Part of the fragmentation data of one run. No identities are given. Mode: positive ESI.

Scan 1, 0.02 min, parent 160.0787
56.942 / 7
72.937 / 11
74.042 / 12
75.026 / 60
92.053 / 46
97.969 / 28
113.964 / 90
118.032 / 100
136.042 / 16
141.958 / 13

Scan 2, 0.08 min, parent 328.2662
75.026 / 100
98.984 / 52
117.073 / 14
190.872 / 22
208.883 / 27
218.867 / 44
236.877 / 24
246.862 / 93
264.872 / 35
286.218 / 15

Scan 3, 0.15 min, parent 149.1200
59.049 / 54
72.937 / 7
73.065 / 100
89.940 / 12
104.009 / 8
113.964 / 15
121.028 / 13
130.966 / 20
131.930 / 12
132.003 / 25

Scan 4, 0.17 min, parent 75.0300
56.050 / 48
56.965 / 11
57.045 / 14
58.029 / 100
62.990 / 10
75.026 / 23

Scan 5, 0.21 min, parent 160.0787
56.942 / 9
72.937 / 13
75.026 / 8
92.052 / 7
97.969 / 36
113.964 / 100
114.966 / 3
118.032 / 14
127.979 / 6
141.958 / 15

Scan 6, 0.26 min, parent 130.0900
70.942 / 9
72.937 / 8
73.065 / 7
75.026 / 24
77.999 / 13
84.081 / 49
87.004 / 8
111.968 / 11
113.963 / 100
127.979 / 9

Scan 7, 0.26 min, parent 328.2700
75.026 / 35
98.984 / 9
117.073 / 8
190.872 / 9
208.883 / 10
218.867 / 27
236.878 / 16
245.865 / 6
246.862 / 100
264.872 / 43

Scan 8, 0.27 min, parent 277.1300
115.039 / 28
129.018 / 20
133.049 / 6
157.049 / 100
189.021 / 20
195.912 / 8
207.031 / 10
213.922 / 8
235.870 / 25
253.881 / 11

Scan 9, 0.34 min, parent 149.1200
59.049 / 49
72.937 / 8
73.065 / 100
89.940 / 12
96.033 / 8
113.963 / 20
121.028 / 11
130.966 / 18
131.930 / 13
132.003 / 19

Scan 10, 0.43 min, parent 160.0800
56.942 / 7
72.937 / 12
75.026 / 7
92.052 / 5
97.969 / 27
113.963 / 100
114.966 / 3
118.032 / 11
127.979 / 8
141.958 / 14

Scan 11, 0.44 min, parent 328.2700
75.026 / 24
98.984 / 8
117.073 / 5
190.872 / 9
208.883 / 9
218.867 / 24
236.877 / 17
246.862 / 100
264.872 / 44
286.220 / 4

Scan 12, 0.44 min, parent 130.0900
68.993 / 4
72.937 / 6
75.026 / 9
77.999 / 12
84.081 / 21
87.004 / 10
111.968 / 7
113.963 / 100
127.979 / 9
130.086 / 14

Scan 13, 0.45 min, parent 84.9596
56.965 / 82
67.054 / 100

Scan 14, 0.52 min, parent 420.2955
75.026 / 100
117.073 / 12
149.023 / 30
149.044 / 78
171.138 / 9
224.031 / 8
248.948 / 94
266.958 / 46
286.220 / 10
360.240 / 30

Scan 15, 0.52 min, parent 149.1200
59.049 / 53
72.937 / 9
73.065 / 100
89.940 / 18
104.008 / 7
113.964 / 20
121.028 / 12
130.966 / 29
131.930 / 13
132.003 / 20

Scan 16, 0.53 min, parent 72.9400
51.697 / 33
55.054 / 47
56.050 / 100
64.098 / 36
72.937 / 47

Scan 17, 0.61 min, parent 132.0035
72.937 / 100
75.026 / 10
78.999 / 8
88.004 / 9
89.002 / 5
90.948 / 9
113.963 / 81
115.964 / 21
117.959 / 9
127.979 / 5

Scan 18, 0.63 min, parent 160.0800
56.942 / 8
72.937 / 13
75.026 / 7
92.052 / 5
97.969 / 29
113.963 / 100
114.965 / 3
118.032 / 11
127.979 / 7
141.958 / 15

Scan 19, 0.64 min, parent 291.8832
113.964 / 10
115.959 / 37
157.083 / 100
158.087 / 6
185.027 / 6
187.042 / 5
205.073 / 6
233.915 / 6
245.083 / 10
249.886 / 10

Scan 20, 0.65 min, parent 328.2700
75.026 / 37
98.984 / 11
117.073 / 7
190.872 / 10
208.883 / 11
218.867 / 24
236.878 / 16
246.862 / 100
264.872 / 38
286.220 / 7

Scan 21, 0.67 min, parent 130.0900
70.942 / 7
72.937 / 7
75.026 / 18
77.999 / 13
84.081 / 44
87.004 / 11
111.968 / 10
113.964 / 100
127.979 / 10
130.086 / 27

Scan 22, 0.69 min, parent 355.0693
73.047 / 72
118.078 / 9
161.096 / 82
176.119 / 29
177.091 / 44
249.185 / 100
251.847 / 8
268.980 / 14
285.008 / 41
327.989 / 7

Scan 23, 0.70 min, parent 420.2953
75.026 / 100
117.073 / 29
149.023 / 34
149.044 / 84
233.230 / 9
248.948 / 62
266.959 / 31
286.219 / 16
304.229 / 10
360.238 / 31

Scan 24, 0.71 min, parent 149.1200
59.049 / 52
72.937 / 8
73.065 / 100
89.940 / 11
96.033 / 6
113.964 / 17
121.028 / 13
130.966 / 18
131.930 / 7
132.003 / 17

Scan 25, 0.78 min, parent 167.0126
59.049 / 7
73.065 / 19
84.960 / 100
105.963 / 5
108.961 / 8
124.956 / 5
125.964 / 5
125.986 / 6
126.972 / 11
142.967 / 5

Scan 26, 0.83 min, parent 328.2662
75.026 / 74
98.984 / 20
117.073 / 10
190.872 / 24
208.883 / 31
218.867 / 45
236.877 / 31
246.862 / 100
264.872 / 43
286.219 / 10

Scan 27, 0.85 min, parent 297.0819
84.960 / 9
158.928 / 7
176.933 / 5
186.923 / 25
204.928 / 8
214.917 / 100
232.924 / 48
233.925 / 5
246.941 / 3
250.933 / 4

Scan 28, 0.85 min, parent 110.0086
56.965 / 72
61.007 / 87
70.013 / 100
70.980 / 5
72.937 / 19
77.020 / 7
77.999 / 19
79.018 / 38
87.004 / 14
88.004 / 7

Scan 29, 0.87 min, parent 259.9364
84.960 / 19
129.022 / 18
147.033 / 17
173.048 / 100
191.059 / 64
199.941 / 9
200.937 / 17
217.952 / 8
218.948 / 16
219.054 / 96

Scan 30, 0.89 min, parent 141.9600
56.965 / 10
61.007 / 66
70.013 / 83
79.018 / 33
82.014 / 100
83.014 / 28
84.011 / 19
97.968 / 10
100.024 / 11
113.964 / 16

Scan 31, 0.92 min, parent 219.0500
84.960 / 7
84.996 / 12
129.022 / 38
147.033 / 24
161.012 / 3
173.048 / 100
174.052 / 4
191.059 / 53
200.973 / 5
219.054 / 39

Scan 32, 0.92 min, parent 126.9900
56.965 / 9
68.982 / 21
82.013 / 28
82.018 / 4
84.960 / 100
86.992 / 6
91.023 / 4
96.033 / 8
105.038 / 6
110.009 / 24

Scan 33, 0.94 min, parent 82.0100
53.019 / 10
56.965 / 14
58.998 / 12
62.024 / 49
67.022 / 4
69.032 / 2
71.029 / 51
78.037 / 5
82.014 / 100

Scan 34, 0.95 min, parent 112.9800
56.965 / 89
60.958 / 76
61.007 / 51
63.004 / 57
70.013 / 60
72.009 / 100
72.937 / 36
79.018 / 31
81.014 / 35
84.960 / 79

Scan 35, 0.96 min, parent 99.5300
56.965 / 100
61.007 / 50
70.013 / 52
70.980 / 5
77.020 / 2
79.018 / 15
82.014 / 2

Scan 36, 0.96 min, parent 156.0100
56.965 / 100
70.980 / 6
72.937 / 5
82.014 / 4
84.960 / 11
97.991 / 25
103.041 / 3
110.009 / 10
113.964 / 11
128.019 / 3

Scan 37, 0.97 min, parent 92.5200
56.965 / 100
60.958 / 41
62.024 / 15
70.980 / 7
71.029 / 22
72.028 / 9
82.014 / 29
83.014 / 7
84.011 / 10
84.960 / 27

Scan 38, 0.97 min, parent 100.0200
56.965 / 100
61.007 / 43
70.013 / 46
70.980 / 5
77.020 / 2
79.018 / 14
82.014 / 3

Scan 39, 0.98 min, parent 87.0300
56.965 / 100
61.007 / 13
70.013 / 16
70.980 / 5
79.018 / 5

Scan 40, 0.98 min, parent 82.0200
53.019 / 16
56.965 / 18
57.025 / 3
58.998 / 24
62.024 / 100
67.022 / 8
71.029 / 88
78.037 / 8

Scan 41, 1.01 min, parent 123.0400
56.965 / 37
61.007 / 100
68.982 / 4
70.013 / 91
77.020 / 4
79.018 / 23
82.014 / 8
86.026 / 2
86.993 / 2

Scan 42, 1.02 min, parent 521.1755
158.928 / 5
186.922 / 6
198.940 / 5
214.917 / 100
215.921 / 5
216.950 / 2
218.910 / 8
232.928 / 19
344.874 / 17

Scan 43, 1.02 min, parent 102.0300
56.965 / 100
60.958 / 2
61.007 / 39
70.013 / 43
70.980 / 5
79.018 / 14
84.960 / 9

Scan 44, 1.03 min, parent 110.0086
56.965 / 72
61.007 / 90
70.013 / 100
70.980 / 3
77.020 / 5
79.018 / 35
88.023 / 2

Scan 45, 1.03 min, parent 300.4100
84.959 / 5
162.921 / 4
190.916 / 12
198.940 / 4
199.941 / 3
214.917 / 12
217.913 / 6
218.910 / 100
218.942 / 3
236.921 / 20

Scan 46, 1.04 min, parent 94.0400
58.998 / 9
62.024 / 73
63.023 / 9
69.032 / 16
71.029 / 53
72.028 / 7
78.037 / 20
82.014 / 100
83.014 / 14
84.011 / 11

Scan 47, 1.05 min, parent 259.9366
84.960 / 50
129.022 / 16
147.033 / 15
173.048 / 85
191.059 / 52
199.941 / 64
200.937 / 100
217.952 / 47
218.948 / 86
219.054 / 75

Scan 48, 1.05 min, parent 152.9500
69.983 / 11
70.980 / 24
71.952 / 26
83.014 / 20
84.011 / 48
110.009 / 10
111.009 / 46
112.006 / 100
129.020 / 10
130.017 / 23

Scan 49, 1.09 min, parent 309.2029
84.960 / 19
158.927 / 8
186.922 / 31
198.940 / 7
214.917 / 100
216.950 / 9
232.191 / 4
232.928 / 27
244.965 / 5
309.203 / 54

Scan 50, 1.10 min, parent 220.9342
84.960 / 15
90.977 / 100
130.008 / 16
161.012 / 2
174.052 / 3
202.971 / 3
203.059 / 5
203.077 / 2
214.917 / 5

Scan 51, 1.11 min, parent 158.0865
56.965 / 100
78.997 / 11
84.960 / 10
90.977 / 62
96.972 / 9
97.991 / 18
98.975 / 15
106.992 / 9
111.968 / 8
158.086 / 25

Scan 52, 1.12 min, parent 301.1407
84.959 / 6
158.928 / 5
162.921 / 5
186.923 / 20
190.916 / 12
214.917 / 100
218.910 / 58
232.927 / 19
236.920 / 8
301.139 / 25

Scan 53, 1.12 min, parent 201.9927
56.965 / 16
78.997 / 19
84.960 / 100
101.950 / 22
113.964 / 22
115.007 / 19
130.008 / 86
141.958 / 15
161.012 / 85
175.081 / 16

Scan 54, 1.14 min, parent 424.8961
90.976 / 56
220.934 / 100
288.922 / 11

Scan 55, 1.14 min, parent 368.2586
56.915 / 4
89.968 / 5
90.977 / 34
173.205 / 5
214.917 / 30
368.259 / 100

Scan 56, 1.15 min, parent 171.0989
71.952 / 6
84.960 / 100
88.953 / 46
111.010 / 8
112.006 / 25
112.076 / 38
125.986 / 6
130.017 / 8
130.966 / 4
171.099 / 58

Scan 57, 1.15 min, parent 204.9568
84.959 / 26
90.977 / 100
98.975 / 13
128.071 / 26
145.017 / 35
145.930 / 26
146.081 / 21
149.023 / 14
163.028 / 12
163.940 / 22

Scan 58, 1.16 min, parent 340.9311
63.955 / 2
90.977 / 100
158.929 / 2
186.923 / 9
204.957 / 24
214.917 / 37
232.927 / 3
301.142 / 3
314.719 / 3
324.360 / 3

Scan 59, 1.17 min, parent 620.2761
90.976 / 100
136.946 / 6
158.963 / 21
220.934 / 51
226.951 / 23
282.903 / 8
288.921 / 36
320.372 / 6
350.892 / 22
609.220 / 6

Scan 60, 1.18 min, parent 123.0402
56.965 / 37
61.007 / 98
68.982 / 3
70.013 / 100
70.980 / 3
77.020 / 7
79.018 / 28
82.014 / 5
86.025 / 5
86.993 / 2

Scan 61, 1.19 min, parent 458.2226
57.982 / 1
90.977 / 22
214.917 / 5
220.935 / 18
288.923 / 11
350.890 / 2
425.243 / 2
432.710 / 2
440.216 / 3
458.223 / 100

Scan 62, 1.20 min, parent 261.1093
84.960 / 6
90.976 / 100
173.035 / 3
173.048 / 22
191.060 / 13
200.937 / 5
218.949 / 5
219.054 / 19
221.275 / 3
261.110 / 29

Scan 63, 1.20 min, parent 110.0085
56.965 / 67
61.007 / 77
70.013 / 100
70.980 / 5
72.937 / 4
77.020 / 6
77.999 / 3
79.018 / 38
86.026 / 5
87.004 / 3

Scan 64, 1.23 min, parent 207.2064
73.065 / 2
84.960 / 100
104.107 / 28
125.986 / 27

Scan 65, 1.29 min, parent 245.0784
84.959 / 5
115.036 / 3
158.997 / 3
198.989 / 22
203.052 / 100
204.056 / 12
205.917 / 3
214.924 / 5
223.929 / 4
245.076 / 23

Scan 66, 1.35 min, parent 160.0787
56.942 / 7
72.937 / 12
75.026 / 24
92.052 / 20
97.969 / 25
113.964 / 100
118.032 / 37
127.979 / 8
136.042 / 7
141.958 / 14

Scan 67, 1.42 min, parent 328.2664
75.026 / 100
76.026 / 2
85.028 / 2
89.042 / 6
93.036 / 7
98.984 / 37
117.073 / 16
286.219 / 12
304.230 / 6

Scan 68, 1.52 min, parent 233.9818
100.112 / 9
111.044 / 18
116.963 / 10
155.070 / 30
161.961 / 9
173.081 / 50
189.020 / 20
192.979 / 9
207.032 / 10
217.107 / 100

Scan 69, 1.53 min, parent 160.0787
56.942 / 8
72.937 / 13
74.042 / 8
75.026 / 41
92.052 / 35
97.969 / 29
113.964 / 100
118.032 / 71
136.042 / 11
141.958 / 14

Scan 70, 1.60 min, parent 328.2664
75.026 / 100
89.042 / 5
93.037 / 10
98.984 / 34
117.073 / 15
286.219 / 13
304.230 / 7

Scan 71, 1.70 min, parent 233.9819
110.975 / 10
111.044 / 21
115.964 / 12
116.963 / 33
155.070 / 36
173.081 / 51
174.991 / 13
189.021 / 14
215.089 / 20
217.107 / 100

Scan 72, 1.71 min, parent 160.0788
72.937 / 13
75.026 / 34
92.052 / 30
97.969 / 21
113.963 / 100
118.032 / 62
127.979 / 7
133.064 / 8
136.042 / 12
141.958 / 11

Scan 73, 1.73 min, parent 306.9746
116.963 / 34
144.995 / 14
145.966 / 14
146.081 / 37
163.006 / 12
172.953 / 39
174.953 / 16
189.021 / 100
207.032 / 53
220.996 / 14

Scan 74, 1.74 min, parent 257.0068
99.969 / 3
113.964 / 19
114.966 / 3
115.964 / 100
127.964 / 3
156.981 / 8
163.076 / 11
171.990 / 9
174.991 / 12
198.952 / 4

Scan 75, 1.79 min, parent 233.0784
113.964 / 66
137.060 / 100
138.063 / 18
144.958 / 25
147.044 / 57
155.070 / 30
173.081 / 38
179.070 / 35
215.089 / 29
217.107 / 84

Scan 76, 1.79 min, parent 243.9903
113.964 / 19
130.979 / 16
147.044 / 100
148.047 / 18
153.995 / 16
156.959 / 13
156.981 / 96
174.991 / 44
181.990 / 24
197.985 / 15

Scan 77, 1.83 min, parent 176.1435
75.026 / 31
91.054 / 7
92.052 / 9
113.964 / 9
118.032 / 41
119.049 / 33
136.042 / 7
147.044 / 100
149.023 / 32
150.027 / 8

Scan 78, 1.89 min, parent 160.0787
72.937 / 13
75.026 / 38
92.053 / 30
97.969 / 23
113.964 / 100
118.032 / 64
127.979 / 8
133.065 / 8
136.042 / 11
141.958 / 14

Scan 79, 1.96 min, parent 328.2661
75.026 / 100
89.042 / 6
93.037 / 9
98.984 / 37
117.073 / 19
286.220 / 16
304.230 / 7

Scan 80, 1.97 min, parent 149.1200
59.049 / 52
73.065 / 100
74.068 / 4
87.044 / 4
90.903 / 14
101.059 / 4
105.033 / 8
121.028 / 17
131.930 / 34
132.004 / 9

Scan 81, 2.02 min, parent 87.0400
56.965 / 10
60.045 / 2
69.033 / 3
70.065 / 16
87.044 / 100

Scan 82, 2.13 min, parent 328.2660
75.026 / 100
89.042 / 5
93.036 / 8
98.984 / 33
117.073 / 15
286.219 / 18
304.230 / 6

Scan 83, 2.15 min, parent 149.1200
59.049 / 60
73.065 / 100
87.044 / 4
90.903 / 17
105.033 / 9
121.028 / 17
131.049 / 5
131.930 / 40
132.003 / 7
132.044 / 5

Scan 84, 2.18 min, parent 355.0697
73.047 / 100
75.026 / 4
85.069 / 5
91.057 / 5
161.096 / 22
176.118 / 6
177.091 / 9
249.185 / 31
268.979 / 25
285.010 / 42

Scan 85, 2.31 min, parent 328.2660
75.026 / 100
89.042 / 5
93.037 / 8
98.984 / 33
117.073 / 18
286.219 / 13
304.229 / 6

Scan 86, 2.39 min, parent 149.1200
59.049 / 57
73.065 / 100
74.068 / 4
89.940 / 6
90.903 / 14
105.033 / 8
121.028 / 16
130.966 / 8
131.930 / 38
132.003 / 12

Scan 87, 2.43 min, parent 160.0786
72.937 / 13
74.042 / 9
75.026 / 54
92.053 / 43
97.969 / 28
113.964 / 100
118.032 / 86
133.065 / 11
136.042 / 14
141.959 / 13

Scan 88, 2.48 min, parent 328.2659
75.026 / 100
89.041 / 4
93.036 / 7
98.984 / 32
107.052 / 2
117.073 / 15
286.219 / 11
304.230 / 7

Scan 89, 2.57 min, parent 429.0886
98.984 / 39
135.985 / 5
137.059 / 100
138.063 / 11
149.044 / 6
161.060 / 21
162.067 / 10
179.070 / 7
184.088 / 5
203.070 / 31

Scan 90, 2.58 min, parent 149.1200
59.049 / 54
73.065 / 100
89.940 / 5
90.903 / 8
96.033 / 6
105.033 / 6
121.028 / 16
130.966 / 12
131.930 / 20
132.003 / 14

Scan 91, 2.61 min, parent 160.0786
56.942 / 7
72.937 / 12
75.026 / 40
92.052 / 33
97.969 / 29
113.964 / 100
118.032 / 70
133.065 / 9
136.042 / 12
141.958 / 12

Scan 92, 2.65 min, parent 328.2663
75.026 / 100
76.026 / 2
89.041 / 3
93.037 / 9
98.984 / 36
117.073 / 14
246.863 / 2
286.219 / 15
304.230 / 6

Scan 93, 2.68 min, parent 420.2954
57.070 / 7
75.026 / 100
117.072 / 28
125.011 / 8
149.024 / 52
149.045 / 69
167.056 / 9
251.301 / 9
286.221 / 13
360.236 / 38

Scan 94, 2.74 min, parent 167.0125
59.049 / 10
73.065 / 27
84.960 / 100
105.963 / 10
108.961 / 6
124.956 / 7
126.972 / 11
131.930 / 7
142.967 / 7
149.045 / 9

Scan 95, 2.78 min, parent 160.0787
56.942 / 7
72.937 / 12
75.026 / 27
92.053 / 20
97.969 / 26
113.964 / 100
118.032 / 42
127.979 / 7
136.042 / 8
141.958 / 12

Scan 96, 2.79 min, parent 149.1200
59.049 / 51
73.065 / 100
74.068 / 5
89.940 / 8
104.009 / 6
105.033 / 7
121.028 / 15
130.966 / 13
131.930 / 11
132.003 / 15

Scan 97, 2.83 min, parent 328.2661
75.026 / 100
89.059 / 4
93.037 / 9
98.984 / 38
117.073 / 16
246.862 / 2
286.219 / 14
304.230 / 6

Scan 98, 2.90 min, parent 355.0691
73.047 / 100
118.078 / 6
161.096 / 50
176.120 / 22
177.091 / 21
225.272 / 5
249.184 / 63
268.977 / 19
285.009 / 53
330.665 / 6

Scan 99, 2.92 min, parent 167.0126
59.049 / 8
73.065 / 27
84.960 / 100
85.945 / 5
105.963 / 7
108.961 / 9
124.956 / 6
126.972 / 11
142.967 / 9
149.045 / 7

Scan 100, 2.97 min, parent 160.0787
56.942 / 6
72.937 / 13
75.026 / 26
92.052 / 21
97.969 / 21
113.964 / 100
118.032 / 43
127.979 / 8
136.042 / 7
141.958 / 12

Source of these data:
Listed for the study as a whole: Bacteria, Fungi
Instrument: Q Exactive Plus
Sample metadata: material: wood shavings extract; extract: 50% methanol soak; method: reverse phase LC-MS/MS, Q Exactive Plus
Data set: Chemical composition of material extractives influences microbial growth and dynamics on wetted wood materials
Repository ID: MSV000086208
